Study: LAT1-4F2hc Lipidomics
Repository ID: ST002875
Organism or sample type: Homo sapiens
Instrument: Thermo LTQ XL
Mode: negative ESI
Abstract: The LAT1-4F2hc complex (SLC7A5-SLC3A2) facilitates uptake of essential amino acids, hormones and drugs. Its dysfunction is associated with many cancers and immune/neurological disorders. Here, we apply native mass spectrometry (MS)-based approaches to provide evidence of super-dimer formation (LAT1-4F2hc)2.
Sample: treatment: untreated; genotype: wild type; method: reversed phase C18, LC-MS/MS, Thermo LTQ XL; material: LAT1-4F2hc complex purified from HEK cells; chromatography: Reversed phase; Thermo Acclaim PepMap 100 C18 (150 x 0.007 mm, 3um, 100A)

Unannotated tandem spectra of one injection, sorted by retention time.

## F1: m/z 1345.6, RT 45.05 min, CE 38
m/z 1064.1: 300, 1191.3: 230, 1214.3: 999, 1290.1: 534, 1315.7: 330, 1322.6: 453, 1323.9: 415, 1325.7: 576, 1326.9: 679, 1327.8: 433, 1331.5: 367.

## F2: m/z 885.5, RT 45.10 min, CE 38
m/z 816.5: 103, 839.5: 597, 840.6: 122, 841.6: 105, 845.0: 191, 853.7: 365, 862.4: 134, 863.6: 112, 866.6: 424, 867.4: 161, 868.7: 108, 869.6: 192, 875.5: 999, 876.6: 243.

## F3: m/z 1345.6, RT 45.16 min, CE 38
m/z 1103.6: 241, 1211.4: 451, 1213.7: 452, 1214.6: 417, 1281.0: 184, 1301.0: 259, 1316.9: 471, 1320.3: 999, 1323.1: 335, 1324.1: 432, 1327.5: 243, 1330.0: 550.

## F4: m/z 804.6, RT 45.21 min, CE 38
m/z 281.4: 25, 529.2: 26, 657.9: 20, 744.0: 85, 744.6: 999, 760.4: 26, 774.5: 53, 775.5: 22, 786.5: 42.

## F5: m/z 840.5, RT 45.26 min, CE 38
m/z 717.9: 26, 766.6: 27, 796.5: 999, 797.5: 134, 809.7: 20, 810.6: 52, 822.5: 65, 823.6: 38, 825.6: 142, 830.7: 29, 831.9: 160.

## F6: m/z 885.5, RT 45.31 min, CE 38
m/z 816.8: 132, 839.6: 995, 845.4: 130, 853.2: 220, 854.2: 121, 862.5: 199, 863.2: 126, 866.7: 316, 867.5: 205, 868.4: 176, 869.4: 124, 873.4: 134, 875.4: 999, 876.1: 550.

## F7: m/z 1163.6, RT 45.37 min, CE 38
m/z 803.5: 46, 821.5: 245, 822.5: 63, 839.5: 166, 840.5: 51, 909.6: 21, 983.5: 999, 984.6: 272, 1001.5: 620, 1002.6: 190.

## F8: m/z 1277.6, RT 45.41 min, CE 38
m/z 1163.7: 490, 1232.1: 357, 1249.0: 247, 1253.3: 201, 1254.3: 503, 1257.7: 999, 1259.1: 743, 1260.0: 559, 1262.0: 402, 1264.8: 783, 1265.8: 222.

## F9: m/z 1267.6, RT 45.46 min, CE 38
m/z 799.7: 210, 1096.5: 253, 1102.8: 154, 1203.1: 264, 1217.4: 272, 1231.3: 166, 1244.7: 482, 1247.2: 200, 1248.7: 999, 1249.8: 704, 1255.0: 768.

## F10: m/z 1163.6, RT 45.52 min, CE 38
m/z 803.4: 40, 821.5: 247, 822.6: 61, 839.5: 163, 840.6: 39, 983.5: 999, 984.5: 269, 1001.5: 601, 1002.6: 177, 1145.4: 22.

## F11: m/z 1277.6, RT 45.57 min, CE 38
m/z 1162.0: 249, 1215.9: 192, 1225.2: 110, 1237.3: 198, 1239.6: 117, 1250.1: 107, 1252.9: 107, 1253.5: 238, 1255.9: 127, 1257.6: 999, 1258.5: 200, 1259.1: 135, 1260.8: 196, 1261.7: 377.

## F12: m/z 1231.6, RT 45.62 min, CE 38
m/z 1163.6: 700, 1185.5: 999.
